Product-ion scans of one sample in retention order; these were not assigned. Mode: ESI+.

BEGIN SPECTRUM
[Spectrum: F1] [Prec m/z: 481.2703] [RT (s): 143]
123.0441=552
151.0409=552
155.0672=500
173.0698=763
201.1254=631
225.0710=500
228.0425=579
270.1389=631
283.0666=579
295.0451=526
297.0771=500
329.1507=526
397.1864=605
434.4257=605
441.3067=579
443.5062=526
461.2955=447
461.8251=684
478.2338=579
479.2405=1000
END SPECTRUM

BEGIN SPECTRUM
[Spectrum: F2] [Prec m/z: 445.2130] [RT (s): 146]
103.9662=55
105.0682=77
115.0602=58
121.1002=99
127.0457=83
129.0638=52
131.0841=61
133.0879=72
137.0668=58
144.0955=64
147.0821=77
158.0705=66
171.0981=58
174.0704=55
175.0771=75
183.1164=58
189.1076=58
191.0894=55
217.1194=122
218.1252=52
229.1156=66
235.1392=152
236.1306=80
238.0822=52
247.1335=180
248.1272=124
261.1537=61
265.1430=1000
307.1419=69
326.2104=55
342.0100=58
350.1095=72
363.0536=55
382.2182=58
441.0603=55
442.6776=66
END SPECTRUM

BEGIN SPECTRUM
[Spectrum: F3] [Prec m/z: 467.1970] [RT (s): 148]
125.0569=800
133.1039=1000
145.1043=1000
185.9466=960
198.9657=760
213.0429=760
249.0779=840
263.1428=880
269.0158=800
283.1551=720
283.2619=920
297.1900=840
353.0916=760
388.1919=840
426.0501=1000
429.2158=760
441.1853=800
448.2447=760
450.2219=840
END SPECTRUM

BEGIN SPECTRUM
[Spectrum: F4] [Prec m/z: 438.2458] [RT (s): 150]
135.0954=656
157.0541=656
182.0794=625
201.0323=656
201.1282=594
267.1593=1000
282.1440=594
307.1987=625
382.1054=625
END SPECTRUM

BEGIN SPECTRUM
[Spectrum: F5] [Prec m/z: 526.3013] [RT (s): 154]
163.1109=633
173.0801=767
181.0462=533
193.1035=633
195.0339=667
202.0963=700
214.0742=700
223.1095=767
231.0545=633
249.1092=700
267.1603=700
281.1291=533
283.1533=667
311.1311=734
313.0925=500
328.0943=633
343.0970=500
353.1594=600
416.1810=734
421.1234=834
439.2288=700
441.7992=700
472.0924=767
485.2641=467
502.2577=1000
521.6858=767
524.7008=633
END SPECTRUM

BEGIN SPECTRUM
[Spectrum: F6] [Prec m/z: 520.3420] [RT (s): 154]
124.0783=78
133.0859=224
142.0882=86
163.0348=82
169.0110=86
177.1120=208
211.0978=90
219.1056=90
220.0643=82
221.1408=143
233.1171=86
233.9830=114
262.1086=86
263.0847=82
264.1726=98
265.1703=159
271.1155=98
275.1317=82
283.1726=106
321.1737=90
325.1732=82
338.1126=143
353.0542=90
380.2227=94
399.0863=90
414.9692=78
441.2646=139
469.1941=90
485.2939=159
486.2954=122
500.2809=122
501.2629=94
503.3064=1000
504.3129=245
505.3097=229
507.4972=82
END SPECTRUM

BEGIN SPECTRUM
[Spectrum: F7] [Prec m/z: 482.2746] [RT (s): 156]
133.1017=667
137.0613=515
153.0487=576
167.0704=667
221.0624=576
239.0851=637
265.1445=697
281.0831=637
283.1535=667
307.1534=758
313.1054=576
315.1279=637
329.0605=1000
386.1071=576
460.9795=667
480.2489=697
END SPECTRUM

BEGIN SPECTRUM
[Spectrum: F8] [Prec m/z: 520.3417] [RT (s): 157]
111.0922=70
133.0884=126
161.0054=73
175.0938=60
177.1140=159
205.0921=63
207.1215=76
219.1276=70
221.1390=56
226.0594=63
227.0619=63
249.1064=73
265.1690=79
283.1851=63
310.2203=83
325.1482=56
338.0068=76
347.1213=63
350.1058=63
415.2523=66
430.1599=70
433.1669=66
459.2810=96
480.4799=86
498.4919=149
500.2777=63
501.3029=66
503.3029=1000
504.3076=176
505.3166=109
507.4940=63
517.3054=66
END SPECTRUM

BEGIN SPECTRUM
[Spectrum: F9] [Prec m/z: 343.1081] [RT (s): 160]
105.0327=175
108.0179=90
110.0369=53
125.0257=48
127.0411=53
131.0520=69
140.0474=95
145.0300=50
153.0576=103
155.0725=58
163.0751=537
164.0829=61
165.0591=50
181.0491=1000
182.0635=58
188.1244=56
189.0910=69
192.0881=56
197.0856=50
199.0628=132
210.1681=61
236.1135=50
237.0676=53
261.0699=50
270.0569=119
283.0793=90
291.1035=53
291.2019=58
305.0904=50
311.1849=63
325.0878=302
326.0938=77
327.0977=37
341.1530=50
341.1926=82
343.1031=114
END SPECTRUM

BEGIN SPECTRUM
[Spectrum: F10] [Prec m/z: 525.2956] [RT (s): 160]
181.0497=1000
187.1250=548
189.0937=548
197.0660=524
199.9989=476
209.1548=500
219.1010=429
228.0033=452
235.1248=452
240.1232=595
242.0155=452
249.0590=524
282.1241=429
283.1599=452
313.0859=571
338.1127=333
343.1010=714
354.0597=452
362.0992=452
363.1176=476
388.0625=571
419.1144=548
449.2393=548
506.1505=548
516.5084=500
522.2545=333
522.3337=548
523.3475=405
END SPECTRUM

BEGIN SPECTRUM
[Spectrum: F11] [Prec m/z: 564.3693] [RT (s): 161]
89.0572=80
133.0866=144
134.0851=83
135.0976=83
147.1205=99
177.1124=216
178.1278=95
219.1186=83
220.1409=87
221.1357=148
239.0862=80
247.0019=95
265.1660=174
280.0705=76
327.2022=83
337.1063=83
338.1072=140
349.1575=80
365.0859=129
366.1358=91
371.2244=140
397.2277=114
398.2527=87
429.2446=83
434.0566=83
489.4724=76
492.2297=91
499.4946=76
502.7658=87
507.5157=83
544.2899=144
547.3332=1000
548.3344=652
549.3266=197
561.7800=80
562.3360=83
END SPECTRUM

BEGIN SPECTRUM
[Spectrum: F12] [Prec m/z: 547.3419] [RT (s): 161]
125.0568=80
131.0736=84
133.0859=1000
134.0909=96
173.9968=92
177.1124=352
181.0508=156
189.1129=80
190.0929=88
206.9954=84
221.1007=76
221.1396=368
223.1481=76
265.1685=88
278.0844=76
283.1728=92
287.0844=76
307.0522=92
321.1240=76
323.1293=76
329.9805=88
330.0816=84
333.1357=96
337.1043=76
343.0982=104
353.2051=52
379.2425=80
397.2455=136
410.2040=80
503.3102=64
504.3050=108
514.9869=80
526.9895=128
530.3036=80
545.2032=112
END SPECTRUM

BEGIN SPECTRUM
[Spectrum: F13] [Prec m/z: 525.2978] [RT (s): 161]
140.0527=353
151.0371=235
158.9934=309
181.0478=1000
197.0605=294
200.0552=353
219.0685=294
268.0547=294
277.0874=382
297.0837=309
313.0970=735
360.1612=338
417.1185=279
505.3085=338
522.2476=368
END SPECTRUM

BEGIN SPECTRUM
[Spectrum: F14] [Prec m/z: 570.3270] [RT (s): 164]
181.0513=481
205.0403=197
216.0773=247
219.1018=1000
227.1305=247
245.9313=247
249.1508=296
284.0706=284
284.1476=284
305.1216=272
323.2257=333
337.1663=259
339.1368=235
361.1628=235
365.1397=235
482.2677=235
568.2644=296
568.3253=259
END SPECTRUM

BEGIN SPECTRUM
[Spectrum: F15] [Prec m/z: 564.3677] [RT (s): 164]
131.0702=69
133.0867=157
147.0433=60
160.1134=91
167.0732=63
168.0662=75
177.0623=63
177.1110=167
178.1145=69
219.1332=69
220.0705=66
221.1359=79
222.1329=66
249.0997=63
265.1625=72
283.1732=101
309.1960=142
321.1359=60
337.1006=104
371.2331=97
380.7227=79
397.2396=69
402.1940=66
416.2620=60
417.0695=72
429.7388=66
441.2711=57
459.2902=101
486.1481=85
503.3095=107
507.4931=79
537.1931=60
547.3302=1000
548.3276=318
549.3384=101
561.8364=69
END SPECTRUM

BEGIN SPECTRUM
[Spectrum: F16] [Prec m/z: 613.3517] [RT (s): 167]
133.0844=361
167.0783=311
177.1115=344
181.0570=377
201.0490=328
237.0890=311
251.0930=295
261.0312=393
267.1569=311
269.0612=311
293.1252=311
299.0675=311
299.1397=311
300.1446=361
305.0381=328
305.0659=262
329.1105=344
355.1602=311
409.8414=328
429.1907=311
435.1671=410
470.0425=410
505.1443=328
510.1164=311
552.5396=361
597.2933=311
610.3091=1000
610.3940=475
611.3022=656
END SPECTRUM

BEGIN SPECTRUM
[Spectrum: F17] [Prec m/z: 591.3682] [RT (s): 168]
132.0805=144
133.0864=1000
134.0928=168
135.0791=114
147.1012=120
169.0885=120
170.9939=114
175.0947=126
177.1131=916
179.0258=120
181.0478=132
221.1436=251
237.0401=114
247.0644=126
265.1661=269
266.1668=126
287.0537=132
297.9753=114
309.1885=305
310.7279=114
327.2002=186
329.2080=120
336.1412=114
353.2151=192
374.0643=144
397.2286=126
421.2254=120
441.2716=168
449.1093=281
450.2807=132
494.1237=132
518.0683=186
539.5135=150
547.3301=251
583.2907=126
588.3339=126
END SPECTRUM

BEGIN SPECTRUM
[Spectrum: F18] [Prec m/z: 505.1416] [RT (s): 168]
101.0694=432
122.0953=545
154.0907=500
159.1162=432
165.1294=523
173.9967=568
177.1107=454
181.0463=500
185.1179=432
191.1442=545
209.0484=432
209.1462=477
213.1839=477
245.2272=477
260.0013=477
261.1084=500
267.1570=432
272.0897=659
277.0741=545
293.0844=432
295.0892=432
302.9342=432
307.0939=1000
311.1311=432
312.0629=477
353.1438=454
371.2043=386
381.0797=500
394.0699=454
502.1205=523
END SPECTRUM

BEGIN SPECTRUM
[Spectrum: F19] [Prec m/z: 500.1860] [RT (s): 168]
123.0440=66
125.0590=63
133.1026=66
140.0527=48
143.0020=75
147.0434=57
151.0970=78
153.0577=126
175.0236=63
181.0497=1000
183.0543=72
191.0919=60
191.1416=75
199.0643=213
200.0650=54
203.0867=60
204.0799=75
211.0972=57
217.1219=63
223.1006=63
231.0695=57
247.0206=57
255.0211=69
261.0795=75
269.1396=57
290.0665=63
325.0900=168
337.0999=204
343.1024=314
344.1063=96
348.0735=90
386.1614=66
405.0860=57
415.0785=57
426.1402=57
463.1244=81
END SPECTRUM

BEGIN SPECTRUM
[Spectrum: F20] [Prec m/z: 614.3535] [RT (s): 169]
151.0409=700
252.0424=667
265.0879=633
267.1506=1000
268.9376=667
340.0970=733
349.1613=633
355.0444=633
365.1361=867
417.1598=567
435.1604=600
453.0908=733
462.0513=633
483.1547=633
519.1371=667
537.1704=800
584.2085=633
END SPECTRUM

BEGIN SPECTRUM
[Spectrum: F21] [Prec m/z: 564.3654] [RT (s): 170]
117.0305=93
127.0143=93
129.0231=80
133.0849=169
134.0852=89
145.0300=89
148.0408=89
149.0620=89
167.0627=101
175.0948=84
177.0594=156
178.0536=84
219.0922=84
221.1363=101
225.0650=84
233.0748=93
235.0793=93
270.1748=110
282.9862=84
294.9256=105
323.1403=89
337.0999=143
338.1201=93
353.2151=84
365.1362=84
423.0926=84
441.1061=131
453.4423=89
518.7523=89
546.1425=84
547.3315=920
548.3420=169
549.3294=114
550.3386=93
561.5427=89
564.3571=1000
END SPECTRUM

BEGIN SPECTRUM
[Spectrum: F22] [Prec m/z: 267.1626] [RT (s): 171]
93.0140=359
107.0085=453
123.1191=528
129.0682=415
129.0999=434
144.0597=359
150.0968=415
164.9877=377
169.0989=415
171.1163=453
179.1110=377
182.0525=359
182.1115=396
206.1526=396
210.1423=604
221.0505=434
237.0648=415
249.1053=1000
250.1136=623
265.1425=321
END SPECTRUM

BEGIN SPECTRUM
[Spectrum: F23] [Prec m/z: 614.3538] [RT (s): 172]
133.0827=525
150.0651=525
169.0860=475
225.0647=550
239.1262=525
301.0549=550
305.0628=1000
306.0735=325
314.0840=675
349.1465=650
353.1925=550
361.1354=475
369.2238=475
373.1538=500
373.9646=600
432.0998=525
473.3116=525
515.1856=500
562.7042=600
594.3658=450
596.5897=525
608.7523=625
609.5275=500
610.3902=475
612.4097=500
END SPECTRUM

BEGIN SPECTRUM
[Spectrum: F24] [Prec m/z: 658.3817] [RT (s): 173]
137.1063=370
145.0469=389
151.0372=334
155.0672=389
181.0501=1000
194.0939=444
230.2906=370
261.0251=352
267.1490=315
284.1043=352
285.1239=352
289.1565=408
296.0806=352
371.2399=352
400.2470=370
491.0881=370
494.1125=463
503.9570=500
537.1567=370
562.0677=352
569.3024=408
572.7040=408
575.1509=352
638.3991=389
656.8455=426
END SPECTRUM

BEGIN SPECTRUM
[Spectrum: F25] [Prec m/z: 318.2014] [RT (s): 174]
99.0459=43
102.0675=242
123.0419=54
124.0830=263
133.0865=1000
137.0600=45
142.0939=64
146.0961=115
149.0604=155
150.0630=55
151.0647=70
155.0981=342
164.1055=99
165.0542=61
166.0888=70
167.0370=97
168.1074=66
177.1127=433
178.1180=63
188.1062=69
199.1260=206
221.1395=212
243.0342=54
262.0491=45
265.1626=55
274.1170=60
274.1631=60
282.1530=57
306.1680=45
307.1740=63
307.6732=60
315.6570=106
316.1521=63
END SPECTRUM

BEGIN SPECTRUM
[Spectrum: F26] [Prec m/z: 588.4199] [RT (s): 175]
157.0564=722
235.0668=528
265.1557=555
279.1030=555
291.1204=528
307.1530=555
311.1135=528
319.1143=389
323.1542=555
324.1843=583
325.1976=389
328.1843=638
379.0952=611
407.1813=528
408.1438=583
453.0609=555
523.3035=611
570.3929=1000
585.1647=528
END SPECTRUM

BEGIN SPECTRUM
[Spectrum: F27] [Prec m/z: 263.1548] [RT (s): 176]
95.0904=75
97.1031=91
107.0857=134
125.0950=464
128.0574=78
131.0497=69
134.9890=78
143.1066=144
147.0448=131
153.0911=114
156.0564=101
165.0795=69
170.8769=75
171.1020=461
172.1084=108
173.0607=114
173.1088=101
175.0367=75
182.1033=82
189.1108=706
195.1032=88
203.0693=121
205.0845=242
209.1520=170
210.1594=118
217.0899=124
219.1037=91
220.0907=72
227.1279=1000
227.1669=154
235.0617=307
235.1013=69
236.0676=72
245.1385=712
246.1428=78
247.2487=72
END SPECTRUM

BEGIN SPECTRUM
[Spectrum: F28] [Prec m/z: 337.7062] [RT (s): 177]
112.0538=86
133.0854=178
142.0621=89
144.0750=86
166.0952=76
177.1123=263
178.1145=82
210.1154=112
221.1382=86
232.1288=89
243.1550=145
254.1435=82
259.1652=82
276.1449=76
277.0959=82
301.1664=82
308.1400=76
318.1921=237
318.6981=188
326.7093=99
327.2090=118
329.1889=1000
329.6912=250
330.1890=178
END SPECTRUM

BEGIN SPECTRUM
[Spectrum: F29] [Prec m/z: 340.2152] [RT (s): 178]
109.1041=273
132.1012=202
133.0840=1000
134.0882=283
135.0954=222
144.0829=242
155.1006=707
157.0840=212
163.0767=535
167.0704=202
168.1024=303
177.1126=980
188.1038=222
199.1225=465
210.1176=202
221.1403=596
239.1477=232
243.1510=202
254.1432=273
254.1806=212
265.1576=293
296.1832=222
310.0855=202
320.1059=394
321.1686=313
329.1877=858
329.6852=424
337.1628=222
337.6704=687
337.6960=212
338.1067=525
338.1851=273
338.2072=222
338.6723=222
END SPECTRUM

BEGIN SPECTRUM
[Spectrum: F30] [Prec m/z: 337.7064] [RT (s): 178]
117.1015=316
122.0605=253
133.0871=494
144.0740=354
155.0968=266
164.1027=367
165.0924=291
166.0901=291
175.0974=278
177.1142=1000
178.1172=342
189.0473=316
199.1256=278
207.0584=380
208.0724=266
210.1153=468
221.1372=430
232.1295=291
235.0914=405
242.9041=253
282.0304=342
287.0743=304
301.1799=329
304.0808=253
309.1705=304
318.1916=519
318.6953=266
319.1809=266
322.2473=266
327.2135=266
329.1845=924
329.2339=291
329.6852=342
END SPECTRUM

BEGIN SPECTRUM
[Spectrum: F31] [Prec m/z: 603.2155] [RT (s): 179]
109.0314=164
121.0629=172
181.0505=320
187.0136=156
203.1208=172
205.0891=219
206.1183=211
209.0497=234
227.0571=203
228.0574=148
235.0731=148
245.0660=484
246.0811=148
255.0911=188
263.0821=203
265.1037=328
266.1280=164
268.1101=164
293.1323=156
307.1428=156
322.2116=156
337.1029=141
357.1228=156
365.1281=148
388.3760=156
407.2418=156
415.1648=1000
416.1563=273
417.1201=102
440.1562=125
559.3419=148
601.1810=148
END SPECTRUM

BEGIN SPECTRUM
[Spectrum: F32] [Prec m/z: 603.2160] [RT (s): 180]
153.0290=424
153.0536=245
173.0603=179
178.1306=189
190.0643=302
205.0864=198
207.0699=179
210.0502=179
210.0810=179
224.0967=255
225.0770=198
227.0605=641
227.9435=189
228.0640=208
232.0773=198
245.0096=189
245.0723=321
246.0774=264
248.0688=179
252.0236=179
264.0854=198
265.1032=179
266.1139=189
278.0780=179
293.1426=217
308.1054=208
325.0981=179
346.0442=189
379.4557=208
408.1613=226
415.1648=1000
416.1605=283
419.1759=189
430.1376=236
438.6502=208
600.2108=236
END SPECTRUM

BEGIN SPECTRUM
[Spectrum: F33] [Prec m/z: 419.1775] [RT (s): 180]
115.0549=114
117.0712=114
128.0635=86
145.0638=229
155.0592=73
167.0703=266
173.0604=238
174.0673=60
190.0633=209
204.0987=69
205.0869=1000
206.0931=74
208.0511=69
217.0850=222
218.0900=97
219.0735=60
223.0983=104
233.0843=69
235.0958=138
236.0965=93
247.0972=238
265.1082=138
266.1095=63
269.0877=86
315.0876=71
330.1109=199
331.1154=123
339.1105=58
351.1216=225
352.1252=58
377.1471=61
383.1485=248
384.1491=76
401.1616=186
402.1597=93
417.1890=121
END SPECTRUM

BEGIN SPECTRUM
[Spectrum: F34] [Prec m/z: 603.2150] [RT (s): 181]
145.0677=357
160.0381=241
163.0729=205
167.0651=170
177.0576=196
203.1095=170
209.0514=339
210.0530=214
225.0083=170
227.0625=696
229.0674=205
235.1006=223
237.0219=223
243.1087=187
245.0721=1000
262.9946=241
263.0770=348
265.0621=170
265.1008=321
266.1054=330
267.1182=250
278.1509=277
285.1441=205
286.1488=187
317.2207=187
332.1222=170
351.1369=179
356.8788=187
415.1624=804
415.3395=179
416.1663=241
509.1297=187
517.2772=170
529.5717=214
547.1976=170
600.3640=179
END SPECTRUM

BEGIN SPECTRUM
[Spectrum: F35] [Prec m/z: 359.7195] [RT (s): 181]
105.0329=122
105.0759=74
133.0869=254
157.1064=80
163.0755=214
164.0824=125
177.1140=91
188.0991=68
218.1016=77
232.1309=160
233.0852=68
253.0694=63
254.1407=63
274.1763=66
276.1543=71
284.1479=63
305.1774=77
315.1455=71
315.6751=68
320.1878=66
325.1974=103
337.1629=85
338.1822=71
340.2104=336
340.7126=137
341.7269=71
343.1551=77
343.2023=71
348.7216=177
349.2273=74
350.7272=71
351.2002=1000
351.7030=242
352.2018=128
357.1831=71
END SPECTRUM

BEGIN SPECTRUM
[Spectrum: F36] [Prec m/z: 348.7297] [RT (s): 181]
89.0666=66
133.0867=404
144.0753=71
166.0918=209
177.1136=280
185.1157=143
188.1017=69
189.1184=82
197.1080=74
199.1275=129
217.0921=85
221.1388=176
229.1426=77
230.1494=77
232.1265=107
239.1478=104
243.1527=250
254.1454=74
257.1019=74
265.1644=129
268.0971=66
276.1599=66
283.1735=71
296.1884=66
296.6796=129
297.1797=74
309.1876=74
313.1334=88
318.1906=113
335.0998=88
340.2084=1000
340.7113=330
341.1353=71
341.2151=184
341.7149=80
347.1026=66
END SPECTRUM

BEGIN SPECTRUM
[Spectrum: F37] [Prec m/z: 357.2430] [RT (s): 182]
105.0351=150
118.9351=63
133.0863=286
163.0763=339
166.0911=178
177.0531=60
177.0945=60
177.1123=115
183.0706=60
188.1032=115
196.0822=68
199.1270=58
219.1312=58
221.1388=105
224.1442=63
241.1257=76
243.1533=121
251.0712=60
254.1429=105
256.1146=66
265.1676=63
307.1846=58
318.1904=63
318.2838=58
318.6953=89
320.6931=58
326.7131=60
340.2073=465
340.3073=58
340.7072=375
341.2105=58
342.2279=92
348.7239=341
349.2186=55
351.1991=1000
351.7027=270
END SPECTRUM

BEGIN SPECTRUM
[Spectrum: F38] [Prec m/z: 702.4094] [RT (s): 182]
129.0637=568
131.0863=541
142.0527=541
176.9940=541
177.1157=595
197.1219=595
209.1377=595
221.1569=514
263.0923=757
283.0764=676
291.1613=514
348.1479=649
356.2367=541
365.1447=514
391.0252=514
415.1622=568
437.2603=541
445.1826=379
447.1813=541
458.8986=568
507.1665=595
507.5203=730
511.1772=622
513.2138=595
515.2262=514
639.3374=406
683.1425=1000
694.3220=514
698.4498=649
699.3179=379
699.3689=379
699.4588=622
END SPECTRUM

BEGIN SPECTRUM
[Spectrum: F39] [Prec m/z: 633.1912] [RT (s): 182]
105.0739=613
181.0452=613
189.0336=807
194.0690=710
221.0594=774
227.0677=807
255.0562=710
291.0867=613
291.1206=742
303.0877=548
305.1218=710
326.0163=710
359.0560=613
359.2450=742
365.1432=710
394.1293=613
399.1301=968
403.0800=613
464.3105=742
466.1459=710
476.1315=807
497.1529=677
505.1493=613
543.0847=645
547.1882=613
556.4633=677
625.9821=774
631.2440=1000
END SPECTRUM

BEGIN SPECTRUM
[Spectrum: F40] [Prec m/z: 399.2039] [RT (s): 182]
114.0452=57
133.0838=118
134.0966=55
141.0026=60
157.0740=55
159.0837=60
174.0912=72
178.0828=63
185.1188=80
188.1054=66
189.0200=69
195.0895=60
197.1024=55
207.1013=60
209.0486=72
211.0937=1000
212.0974=106
213.0977=69
217.0810=55
219.1039=60
231.0848=55
263.1493=63
305.1808=63
311.1172=55
351.2039=63
360.2046=60
362.1902=66
368.1359=57
379.1922=57
380.6609=75
383.1700=89
396.2088=78
397.1743=60
397.2086=80
397.2384=86
397.3051=60
END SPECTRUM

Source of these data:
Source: Homo sapiens
Mass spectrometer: maXis
Material: skin swab
Project: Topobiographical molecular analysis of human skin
